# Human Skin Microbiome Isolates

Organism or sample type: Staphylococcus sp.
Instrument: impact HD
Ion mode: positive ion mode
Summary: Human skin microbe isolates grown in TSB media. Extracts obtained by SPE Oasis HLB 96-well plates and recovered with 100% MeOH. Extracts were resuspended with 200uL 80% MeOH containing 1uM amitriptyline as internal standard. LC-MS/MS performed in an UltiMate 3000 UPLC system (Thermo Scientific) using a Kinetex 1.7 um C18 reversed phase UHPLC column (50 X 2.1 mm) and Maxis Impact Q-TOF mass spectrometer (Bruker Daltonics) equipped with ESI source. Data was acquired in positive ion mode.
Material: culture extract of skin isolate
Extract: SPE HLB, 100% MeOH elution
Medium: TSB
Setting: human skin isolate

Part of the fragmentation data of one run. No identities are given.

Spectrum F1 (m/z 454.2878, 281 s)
* 81.0332 5
* 95.0524 8
* 98.9499 4
* 109.0706 4
* 123.0889 5
* 137.1054 4
* 148.9848 4
* 154.9866 6
* 185.0474 3
* 243.2138 4
* 266.1141 12
* 299.2461 100
* 300.2490 30
* 311.2442 5

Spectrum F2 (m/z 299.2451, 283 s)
* 85.0665 8
* 95.0519 20
* 136.9033 68
* 154.9164 56
* 172.9286 59
* 190.9413 32
* 192.9348 21
* 208.9548 8
* 210.9464 18
* 228.9595 65
* 246.9719 100
* 282.2657 10
* 284.9905 11
* 299.2439 24

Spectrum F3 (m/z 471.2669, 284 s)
* 85.0651 3
* 95.0517 4
* 98.9507 6
* 109.0689 4
* 154.9852 10
* 172.9968 5
* 299.2449 100
* 300.2487 24

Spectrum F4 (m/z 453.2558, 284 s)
* 70.0277 5
* 85.0655 4
* 95.0504 11
* 98.9512 10
* 109.0685 13
* 110.0397 8
* 130.9740 13
* 133.0729 5
* 154.9843 33
* 205.0175 5
* 210.1679 5
* 282.2617 10
* 299.2446 100
* 300.2477 23

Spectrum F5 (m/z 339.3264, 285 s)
* 83.0508 5
* 86.0609 100
* 87.0635 6
* 95.0517 5
* 103.0900 9
* 107.0522 4
* 111.0851 5
* 121.0714 9
* 135.0879 10
* 237.2042 6
* 266.2340 4
* 322.2987 58
* 323.3030 13
* 339.3258 64

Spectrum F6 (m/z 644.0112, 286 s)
* 110.0398 26
* 147.0524 22
* 202.0271 57
* 229.1343 41
* 373.2416 36
* 435.2447 21
* 467.2721 51
* 526.2979 33
* 540.3057 38
* 552.3058 40
* 566.3240 100
* 567.3251 25
* 614.3080 22
* 644.0080 94

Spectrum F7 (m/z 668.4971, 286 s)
* 86.0250 38
* 153.0762 46
* 154.0605 100
* 171.0891 33
* 172.0729 86
* 189.1004 81
* 256.1484 32
* 257.1339 61
* 274.1623 85
* 342.1925 34
* 359.2188 75
* 426.2656 28
* 480.3765 26
* 668.4971 100

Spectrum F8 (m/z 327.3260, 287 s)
* 69.0306 5
* 85.0656 3
* 86.0608 100
* 87.0640 6
* 95.0510 10
* 103.0903 5
* 185.0477 3
* 242.2317 10
* 310.2975 47
* 311.3012 8
* 327.3251 56

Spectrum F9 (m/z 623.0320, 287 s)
* 289.9297 6
* 331.9437 12
* 351.9494 7
* 393.9628 23
* 413.9699 15
* 415.9653 15
* 455.9825 23
* 457.9793 7
* 475.9892 22
* 477.9850 39
* 540.0035 100
* 541.0076 9
* 558.0133 33
* 623.0308 89

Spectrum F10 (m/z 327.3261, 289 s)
* 69.0310 5
* 86.0609 100
* 87.0636 9
* 95.0510 7
* 103.0906 7
* 109.0699 5
* 185.0490 6
* 225.2021 5
* 242.2316 23
* 257.1112 5
* 310.2977 63
* 311.2996 9
* 325.2218 5
* 327.3249 72

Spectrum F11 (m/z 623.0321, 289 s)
* 289.9297 7
* 331.9429 10
* 351.9489 8
* 393.9631 22
* 413.9709 16
* 415.9664 13
* 455.9820 20
* 457.9781 6
* 475.9892 22
* 477.9844 38
* 540.0035 100
* 541.0059 9
* 558.0156 34
* 623.0316 89

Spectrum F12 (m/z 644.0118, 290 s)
* 116.0408 9
* 244.1111 7
* 298.0870 9
* 327.3257 9
* 474.2620 11
* 534.3026 9
* 540.3049 53
* 541.3062 25
* 566.3217 100
* 567.3278 26
* 568.3289 8
* 584.3286 8
* 628.3234 19
* 644.0097 18

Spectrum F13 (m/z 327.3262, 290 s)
* 81.0336 4
* 85.0654 5
* 86.0609 100
* 87.0643 4
* 95.0512 8
* 103.0899 4
* 109.0696 4
* 185.0490 5
* 208.0806 3
* 209.0966 3
* 242.2305 8
* 310.2974 50
* 311.3025 10
* 327.3257 56

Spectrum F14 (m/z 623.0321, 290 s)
* 289.9295 6
* 331.9421 14
* 351.9494 9
* 393.9627 17
* 413.9696 13
* 415.9657 13
* 455.9810 17
* 457.9785 6
* 475.9890 22
* 477.9850 37
* 540.0036 100
* 541.0055 11
* 558.0141 32
* 623.0309 88

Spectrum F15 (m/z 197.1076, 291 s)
* 70.0266 41
* 72.0423 13
* 98.0269 58
* 100.0419 10
* 111.9952 14
* 124.0817 63
* 137.0434 12
* 141.1118 20
* 153.0409 11
* 154.0483 100
* 155.0517 9
* 169.1093 43
* 180.0801 9
* 197.1066 46

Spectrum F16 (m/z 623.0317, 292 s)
* 289.9302 7
* 331.9426 13
* 351.9513 11
* 393.9630 24
* 413.9695 13
* 415.9659 14
* 455.9825 22
* 457.9800 7
* 475.9899 25
* 477.9852 42
* 540.0036 100
* 541.0054 8
* 558.0152 34
* 623.0319 85

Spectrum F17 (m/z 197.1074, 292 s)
* 70.0264 51
* 71.0298 6
* 72.0430 12
* 91.0200 7
* 98.0264 51
* 100.0399 8
* 111.9965 8
* 124.0813 51
* 141.1114 17
* 153.0392 11
* 154.0480 100
* 155.0397 5
* 169.1104 34
* 197.1069 32

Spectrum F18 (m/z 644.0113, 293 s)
* 229.1352 10
* 298.0875 8
* 450.2061 8
* 467.2691 13
* 472.2392 9
* 474.2556 15
* 508.2798 11
* 534.2986 14
* 540.3063 85
* 541.3074 27
* 566.3220 100
* 567.3264 30
* 628.3287 13
* 644.0127 18

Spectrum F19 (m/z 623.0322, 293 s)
* 289.9298 7
* 331.9435 11
* 351.9504 10
* 393.9636 25
* 413.9691 15
* 415.9669 15
* 455.9819 20
* 457.9775 7
* 475.9899 23
* 477.9851 40
* 540.0032 100
* 541.0047 10
* 558.0153 35
* 623.0314 88

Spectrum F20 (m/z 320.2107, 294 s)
* 103.0212 6
* 120.0504 100
* 121.0543 11
* 166.0617 17

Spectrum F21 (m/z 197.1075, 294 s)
* 70.0268 48
* 72.0428 16
* 98.0268 53
* 100.0411 12
* 124.0824 50
* 125.0408 7
* 126.0487 10
* 137.0427 14
* 141.1115 16
* 153.0379 14
* 154.0469 100
* 155.0515 10
* 169.1087 47
* 197.1049 45

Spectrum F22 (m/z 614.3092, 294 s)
* 120.0501 9
* 202.0272 97
* 203.0295 15
* 347.2224 13
* 348.2271 7
* 373.2449 18
* 526.2898 100
* 527.2930 40
* 528.2990 8
* 552.3074 60
* 553.3093 35
* 554.3157 8
* 611.2711 11
* 614.3046 23

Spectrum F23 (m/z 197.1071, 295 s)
* 70.0264 48
* 72.0430 20
* 98.0265 51
* 100.0420 8
* 111.9950 6
* 124.0818 51
* 126.0492 7
* 141.1099 15
* 153.0402 12
* 154.0473 100
* 155.0507 5
* 169.1085 33
* 170.1146 6
* 197.1082 35

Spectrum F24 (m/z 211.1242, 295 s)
* 68.0101 7
* 70.0271 54
* 72.0069 10
* 86.0606 20
* 98.0263 60
* 114.0599 33
* 138.1006 60
* 153.0396 17
* 154.0480 100
* 155.0531 14
* 155.1290 9
* 169.0519 13
* 183.1256 26
* 211.1242 87

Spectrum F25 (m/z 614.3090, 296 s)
* 202.0269 100
* 203.0316 10
* 347.2256 18
* 348.2328 9
* 373.2448 19
* 435.2431 9
* 460.2424 9
* 526.2878 99
* 527.2926 56
* 528.2969 15
* 552.3049 76
* 553.3121 27
* 611.2817 17
* 614.3046 16

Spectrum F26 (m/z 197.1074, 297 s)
* 70.0265 43
* 72.0421 16
* 91.0188 7
* 98.0263 69
* 100.0420 10
* 111.9945 14
* 124.0833 46
* 137.0439 8
* 141.1116 17
* 153.0392 18
* 154.0465 100
* 155.0555 8
* 169.1094 24
* 197.1065 44

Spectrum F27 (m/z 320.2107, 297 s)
* 103.0213 8
* 120.0501 100
* 121.0531 9
* 130.9715 4
* 148.9859 7
* 149.0370 4
* 166.0619 18

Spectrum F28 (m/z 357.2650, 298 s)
* 71.0467 7
* 73.9855 9
* 81.0333 10
* 87.0199 33
* 88.0042 18
* 95.0523 20
* 98.9736 7
* 109.0692 10
* 116.0035 30
* 123.0862 8
* 133.0323 100
* 242.2301 60
* 243.2346 12
* 340.2372 8

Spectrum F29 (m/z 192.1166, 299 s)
* 77.0009 4
* 79.0188 12
* 95.0144 4
* 98.0277 5
* 103.0219 35
* 105.0371 100
* 165.0449 4
* 189.0486 15
* 190.0534 7

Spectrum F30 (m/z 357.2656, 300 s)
* 71.0479 7
* 73.9861 15
* 81.0318 9
* 85.0650 8
* 87.0200 57
* 88.0039 24
* 95.0520 21
* 109.0685 11
* 116.0035 18
* 133.0325 100
* 134.0321 8
* 242.2309 67
* 243.2356 15
* 340.2396 8

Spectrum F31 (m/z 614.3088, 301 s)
* 120.0505 19
* 129.0733 16
* 156.0170 8
* 202.0260 100
* 347.2260 7
* 374.2408 8
* 407.1756 7
* 523.2296 13
* 526.2899 64
* 527.2935 31
* 552.3055 55
* 553.3078 36
* 554.3179 11
* 614.3021 17

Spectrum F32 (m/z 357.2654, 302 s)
* 73.9868 15
* 81.0333 14
* 85.0654 9
* 87.0203 33
* 88.0049 21
* 95.0518 28
* 97.9904 7
* 109.0688 19
* 116.0042 25
* 133.0323 100
* 137.1040 11
* 242.2303 70
* 243.2345 12
* 340.2363 13

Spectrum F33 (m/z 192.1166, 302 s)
* 77.0023 5
* 79.0188 14
* 95.0133 3
* 103.0216 15
* 105.0375 100
* 106.0413 5
* 112.9603 5
* 130.9719 6
* 135.0170 5
* 189.0487 7
* 190.0571 4

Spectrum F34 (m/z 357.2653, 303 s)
* 73.9852 10
* 81.0341 12
* 87.0200 40
* 88.0048 22
* 88.0219 12
* 95.0509 28
* 109.0693 12
* 116.0029 30
* 133.0323 100
* 228.1229 10
* 242.2305 71
* 243.2353 12
* 255.2205 13
* 310.0846 10

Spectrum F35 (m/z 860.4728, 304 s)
* 183.1212 2
* 221.1084 3
* 244.1143 4
* 245.0984 2
* 283.2488 4
* 369.2029 3
* 406.1323 3
* 504.2881 3
* 618.2390 3
* 656.3536 2
* 718.3637 2
* 858.4713 6
* 858.5368 2
* 860.4733 100

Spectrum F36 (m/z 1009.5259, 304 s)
* 120.0499 6
* 212.0839 13
* 247.0876 11
* 327.1178 15
* 328.1210 4
* 344.1454 100
* 345.1477 19
* 346.1527 4
* 362.0933 8
* 378.0873 4
* 509.1683 6
* 530.2155 4
* 644.2655 7
* 1009.5315 11

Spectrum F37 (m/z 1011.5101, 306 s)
* 212.0835 20
* 247.0862 8
* 327.1190 16
* 344.0805 7
* 344.1460 100
* 345.1474 19
* 362.0920 11
* 509.1659 15
* 608.2377 7
* 644.2601 7
* 1009.1932 8
* 1009.5267 13
* 1009.8609 13
* 1011.5086 35

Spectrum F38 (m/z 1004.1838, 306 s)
* 120.0514 4
* 184.0849 3
* 212.0834 18
* 247.0876 8
* 326.1374 3
* 327.1188 20
* 344.1459 100
* 345.1491 16
* 362.0927 6
* 509.1671 9
* 608.2388 6
* 644.2631 9
* 645.2686 3

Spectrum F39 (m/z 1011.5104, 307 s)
* 120.0515 7
* 212.0840 16
* 247.0853 6
* 327.1190 17
* 344.0846 6
* 344.1465 100
* 345.1510 20
* 362.0933 10
* 509.1712 11
* 608.2377 6
* 1009.1920 9
* 1009.5264 10
* 1009.8531 12
* 1011.5080 26

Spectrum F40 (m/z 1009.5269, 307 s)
* 212.0850 17
* 213.0826 5
* 247.0861 10
* 327.1190 24
* 344.0817 10
* 344.1465 100
* 345.1480 28
* 346.1532 6
* 362.0911 7
* 509.1698 10
* 525.1588 5
* 608.2411 5
* 644.2643 7
* 1009.5269 13

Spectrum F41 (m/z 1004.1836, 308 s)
* 120.0495 3
* 184.0872 3
* 212.0832 17
* 230.0574 4
* 247.0871 8
* 327.1189 19
* 328.1214 4
* 344.1461 100
* 345.1493 16
* 362.0925 5
* 509.1654 10
* 530.2151 4
* 608.2361 4
* 644.2635 6

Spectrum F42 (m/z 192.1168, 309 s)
* 79.0168 14
* 91.0193 4
* 95.0130 3
* 103.0212 25
* 105.0373 100
* 106.0413 4
* 107.0167 10
* 130.9741 3
* 135.0155 6
* 148.9849 4

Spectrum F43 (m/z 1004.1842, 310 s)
* 120.0500 3
* 212.0840 15
* 247.0872 10
* 327.1185 18
* 328.1238 3
* 344.1463 100
* 345.1484 14
* 362.0941 4
* 509.1659 9
* 530.2169 3
* 608.2426 4
* 644.2613 6
* 743.3385 3

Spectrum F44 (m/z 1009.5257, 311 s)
* 184.0862 5
* 212.0845 14
* 230.0566 5
* 245.0976 4
* 247.0891 8
* 327.1186 15
* 344.1475 100
* 345.1482 17
* 362.0938 6
* 378.0876 8
* 509.1621 7
* 525.1653 4
* 644.2686 7
* 1009.5318 12

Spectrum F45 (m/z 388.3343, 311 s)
* 114.0608 7
* 132.0734 64
* 133.0771 4
* 150.0873 4
* 283.2490 100
* 284.2539 20
* 388.3333 15

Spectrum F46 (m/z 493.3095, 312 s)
* 105.0389 2
* 127.0061 1
* 136.0477 3
* 148.9852 2
* 229.1375 5
* 243.1056 2
* 453.2144 1
* 491.2191 2
* 491.2917 2
* 491.3658 2
* 493.3095 100

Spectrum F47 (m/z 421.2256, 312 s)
* 98.9425 16
* 130.9726 98
* 146.9549 33
* 148.9847 68
* 155.0578 13
* 166.9991 24
* 197.1093 13
* 221.0385 36
* 321.1332 93
* 331.9424 12
* 393.9563 15
* 419.1761 91
* 419.2666 13
* 421.2259 100

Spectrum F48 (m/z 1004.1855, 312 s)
* 212.0833 13
* 247.0871 9
* 327.1180 13
* 344.1470 100
* 345.1484 15
* 362.0916 5
* 473.1937 3
* 509.1693 6
* 608.2434 4
* 644.2621 8
* 645.2692 4
* 743.3346 3

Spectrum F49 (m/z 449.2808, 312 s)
* 110.0368 4
* 130.9717 7
* 136.0465 4
* 171.0406 17
* 173.0703 4
* 181.0647 4
* 205.0191 4
* 223.0312 4
* 237.1095 4
* 449.2826 100

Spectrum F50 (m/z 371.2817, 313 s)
* 73.9861 11
* 83.0491 11
* 87.0191 27
* 88.0031 12
* 95.0518 19
* 109.0694 10
* 116.0048 11
* 123.0883 9
* 130.9722 10
* 133.0319 100
* 148.9849 10
* 228.1217 7
* 256.2461 49
* 257.2502 9

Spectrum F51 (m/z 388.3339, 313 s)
* 88.0391 3
* 114.0611 8
* 130.9714 3
* 132.0730 58
* 133.0758 8
* 150.0854 8
* 283.2487 100
* 284.2535 21
* 285.2581 4
* 388.3371 8

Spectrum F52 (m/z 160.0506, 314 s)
* 92.9849 8
* 112.9585 6
* 115.0224 23
* 117.0264 7
* 130.0354 100
* 131.0187 4
* 131.0417 17
* 132.0526 31
* 133.0537 5
* 142.0403 6
* 143.0461 26
* 144.0548 4
* 160.0500 25

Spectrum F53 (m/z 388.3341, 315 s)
* 88.0403 6
* 114.0603 8
* 132.0731 67
* 133.0778 4
* 150.0872 6
* 283.2487 100
* 284.2524 21
* 388.3340 9

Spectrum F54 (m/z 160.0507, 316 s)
* 92.9854 9
* 103.0212 9
* 115.0233 42
* 117.0268 21
* 120.0248 10
* 130.0357 100
* 131.0412 11
* 132.0515 28
* 133.0538 5
* 142.0383 8
* 143.0452 27
* 160.0513 36

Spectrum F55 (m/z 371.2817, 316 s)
* 69.9898 6
* 81.0332 8
* 87.0193 25
* 88.0040 17
* 95.0512 13
* 98.9761 8
* 109.0680 11
* 116.0042 31
* 133.0322 100
* 134.0352 9
* 239.2204 12
* 256.2478 68
* 257.2493 17
* 354.2534 6

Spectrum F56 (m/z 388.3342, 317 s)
* 114.0604 12
* 115.0633 5
* 130.9722 7
* 132.0730 85
* 133.0729 4
* 150.0887 6
* 167.0015 5
* 223.0424 10
* 225.0260 19
* 226.0244 5
* 283.2499 100
* 284.2537 29
* 299.0461 16
* 388.3361 16

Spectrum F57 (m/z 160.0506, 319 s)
* 91.0178 4
* 92.9866 7
* 111.9955 4
* 115.0244 20
* 117.0274 15
* 120.0285 6
* 130.0362 100
* 131.0431 6
* 132.0523 18
* 143.0463 32
* 158.0343 7
* 160.0499 29

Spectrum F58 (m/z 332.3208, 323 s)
* 91.0194 90
* 92.0230 6
* 240.2513 100
* 241.2565 17
* 330.2109 3
* 332.3204 73

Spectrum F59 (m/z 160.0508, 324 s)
* 89.0055 5
* 101.9922 5
* 111.9976 5
* 115.0246 18
* 117.0273 16
* 120.0260 10
* 128.0196 5
* 130.0363 100
* 131.0420 7
* 132.0521 31
* 143.0459 32
* 144.0505 7
* 158.0328 8
* 160.0506 26

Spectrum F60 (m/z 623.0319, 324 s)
* 289.9285 6
* 331.9429 11
* 351.9508 8
* 393.9632 22
* 413.9699 17
* 415.9648 13
* 455.9817 19
* 457.9789 7
* 475.9884 20
* 477.9851 38
* 540.0036 100
* 541.0063 9
* 558.0148 32
* 623.0315 78
